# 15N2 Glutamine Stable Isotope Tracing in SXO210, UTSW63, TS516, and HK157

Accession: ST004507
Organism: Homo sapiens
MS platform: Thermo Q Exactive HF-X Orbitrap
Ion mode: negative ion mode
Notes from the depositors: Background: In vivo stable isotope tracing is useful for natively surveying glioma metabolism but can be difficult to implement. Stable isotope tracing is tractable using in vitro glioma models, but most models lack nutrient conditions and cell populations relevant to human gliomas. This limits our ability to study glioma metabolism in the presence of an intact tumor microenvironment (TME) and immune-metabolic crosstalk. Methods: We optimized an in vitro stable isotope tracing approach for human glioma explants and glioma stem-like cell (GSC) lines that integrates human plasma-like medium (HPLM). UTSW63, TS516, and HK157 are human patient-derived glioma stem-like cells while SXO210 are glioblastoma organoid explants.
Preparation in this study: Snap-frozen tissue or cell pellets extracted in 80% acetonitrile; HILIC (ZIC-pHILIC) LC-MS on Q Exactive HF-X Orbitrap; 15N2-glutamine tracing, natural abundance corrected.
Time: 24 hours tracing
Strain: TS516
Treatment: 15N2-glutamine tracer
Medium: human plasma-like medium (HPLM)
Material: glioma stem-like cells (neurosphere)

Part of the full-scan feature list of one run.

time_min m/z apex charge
8.32 267.002 8.4e4 -
8.32 401.130 8.4e4 -
8.32 157.062 7.9e4 -
8.32 219.062 6.8e4 -
8.32 171.031 5.7e4 -
8.32 112.051 5.1e4 -
8.32 222.134 4.7e4 -
8.34 301.065 4.2e5 -
8.34 302.062 3.7e5 -
8.34 329.096 1.1e5 -
8.34 334.125 1.1e5 -
8.34 339.021 7.6e4 -
8.34 317.039 7.4e4 -
8.34 295.093 7.2e4 -
8.36 182.043 4.6e5 -
8.36 132.059 3.8e5 -
8.36 142.051 2.7e5 -
8.36 198.017 2.2e5 -
8.36 116.071 1.7e5 -
8.36 183.040 9.7e4 -
8.36 248.973 8.0e4 -
8.36 259.013 7.6e4 -
8.36 362.000 7.1e4 -
8.36 272.054 6.7e4 -
8.36 361.002 6.5e4 -
8.36 132.923 6.1e4 -
8.36 350.040 6.0e4 -
8.36 72.009 5.3e4 -
8.37 89.024 8.6e5 -
8.37 85.999 4.7e4 -
8.39 202.072 5.5e5 1
8.39 114.019 4.0e5 -
8.39 326.002 1.3e5 -
8.39 236.004 1.0e5 -
8.39 214.033 9.8e4 -
8.39 252.986 8.3e4 -
8.39 190.986 7.6e4 -
8.39 267.963 6.9e4 -
8.39 144.975 6.3e4 -
8.39 115.920 4.9e4 -
8.41 154.012 7.9e5 -
8.41 303.023 3.1e5 -
8.41 304.020 2.6e5 -
8.41 169.986 2.5e5 -
8.41 309.031 2.3e5 -
8.41 346.987 2.2e5 -
8.41 347.984 2.1e5 -
8.41 429.058 1.8e5 -
8.41 331.013 1.8e5 -
8.41 189.988 1.6e5 -
8.41 325.005 1.5e5 -
8.41 332.010 1.5e5 -
8.41 310.028 1.5e5 -
8.41 217.007 1.4e5 -
8.41 176.010 1.2e5 -
8.41 487.100 9.8e4 -
8.41 170.983 8.9e4 -
8.41 218.004 6.7e4 -
8.43 132.001 7.0e5 1
8.43 291.083 4.8e5 1
8.43 132.998 2.9e5 -
8.43 251.989 2.6e5 -
8.43 236.015 2.5e5 -
8.43 428.026 2.4e5 -
8.43 132.026 1.7e5 -
8.43 132.035 1.4e5 -
8.43 211.971 1.0e5 -
8.43 362.961 1.0e5 -
8.43 430.054 1.0e5 -
8.43 132.039 9.5e4 -
8.43 237.012 9.3e4 -
8.43 429.023 7.2e4 -
8.43 227.944 6.9e4 -
8.43 506.031 6.1e4 -
8.43 522.005 5.0e4 -
8.43 223.028 4.9e4 -
8.43 157.050 4.8e4 -
8.43 171.066 4.8e4 -
8.43 185.082 4.5e4 -
8.45 148.999 1.0e5 -
8.45 129.092 8.7e4 -
8.45 305.995 6.6e4 -
8.45 96.977 6.3e4 -
8.45 484.050 5.8e4 -
8.45 149.994 5.7e4 -
8.45 291.981 4.6e4 -
8.47 164.011 7.1e5 2
8.47 220.000 9.9e4 -
8.47 229.082 9.9e4 -
8.47 257.078 8.2e4 -
8.47 142.996 5.0e4 -
8.47 160.949 4.8e4 -
8.49 351.012 6.6e5 1
8.49 218.067 4.2e5 1
8.49 366.986 2.7e5 -
8.49 219.064 1.8e5 -
8.49 280.103 1.6e5 -
8.49 220.944 1.3e5 -
8.49 336.898 1.3e5 -
8.49 448.989 1.1e5 -
8.49 174.954 1.0e5 -
8.49 198.954 9.1e4 -
8.49 275.088 8.7e4 -
8.49 246.981 8.0e4 -
8.49 92.928 7.4e4 -
8.49 333.971 7.2e4 -
8.49 302.947 4.7e4 -
8.49 223.020 4.5e4 -
8.51 258.921 2.9e5 -
8.51 116.972 2.0e5 -
8.51 173.957 1.4e5 -
8.51 346.993 1.1e5 -
8.51 433.015 1.0e5 -
8.51 262.955 1.0e5 -
8.51 340.924 9.4e4 -
8.51 257.924 7.6e4 -
8.51 204.970 7.3e4 -
8.51 333.023 7.2e4 -
8.51 220.887 6.2e4 -
8.51 276.931 5.9e4 -
8.51 259.920 5.7e4 -
8.51 356.898 5.6e4 -
8.51 412.968 5.2e4 -
8.51 236.918 4.9e4 -
8.51 254.961 4.8e4 -
8.51 174.992 4.5e4 -
8.51 339.927 4.5e4 -
8.51 165.059 4.4e4 -
8.51 366.014 4.4e4 -
8.53 208.934 7.7e5 -
8.53 87.045 6.3e5 -
8.53 154.947 3.2e5 -
8.53 210.931 2.7e5 -
8.53 232.924 1.8e5 -
8.53 181.009 1.6e5 -
8.53 215.067 1.5e5 -
8.53 308.098 6.9e4 -
8.53 209.934 6.5e4 -
8.53 334.991 4.6e4 -
8.55 213.017 2.4e5 -
8.55 313.052 1.4e5 -
8.55 235.953 9.0e4 -
8.55 344.005 7.1e4 -
8.55 286.912 5.7e4 -
8.55 96.960 5.0e4 -
8.57 129.032 2.0e5 -
8.57 247.093 6.8e4 -
8.57 89.026 5.3e4 -
8.57 514.013 4.6e4 -
8.59 231.062 3.9e5 1
8.59 194.905 2.2e5 -
8.59 145.063 1.4e5 -
8.59 232.059 1.4e5 -
8.59 492.031 7.1e4 -
8.59 210.038 6.8e4 -
8.59 321.962 6.7e4 -
8.59 103.053 6.2e4 -
8.61 145.050 3.9e5 -
8.61 144.066 3.9e5 -
8.61 217.083 2.9e5 -
8.61 129.032 2.1e5 -
8.61 239.016 2.1e5 -
8.61 99.045 2.0e5 -
8.61 170.046 2.0e5 -
8.61 243.062 1.6e5 -
8.61 161.993 1.6e5 -
8.61 102.056 1.3e5 -
8.61 444.032 1.1e5 -
8.61 190.060 9.2e4 -
8.61 78.972 8.5e4 -
8.61 269.089 8.2e4 -
8.61 470.049 7.4e4 -
8.61 351.099 7.0e4 -
8.61 121.004 6.5e4 -
8.61 141.009 6.4e4 -
8.61 317.929 5.8e4 -
8.61 325.069 5.8e4 -
8.61 224.989 4.4e4 -
8.63 258.038 8.2e5 1
8.63 217.989 6.5e5 -
8.63 281.031 6.1e5 -
8.63 295.966 4.3e5 -
8.63 318.986 3.8e5 1
8.63 262.070 2.6e5 -
8.63 257.114 2.5e5 -
8.63 139.980 2.2e5 -
8.63 466.014 1.7e5 -
8.63 481.987 1.4e5 -
8.63 265.019 1.3e5 -
8.63 340.997 1.2e5 -
8.63 140.008 1.0e5 -
8.63 78.946 9.9e4 -
8.63 385.016 9.7e4 -
8.63 400.989 7.7e4 -
8.63 355.933 7.7e4 -
8.63 241.960 7.1e4 -
8.63 259.036 7.1e4 -
8.63 137.018 7.1e4 -
8.63 142.016 6.9e4 -
8.63 346.976 6.4e4 -
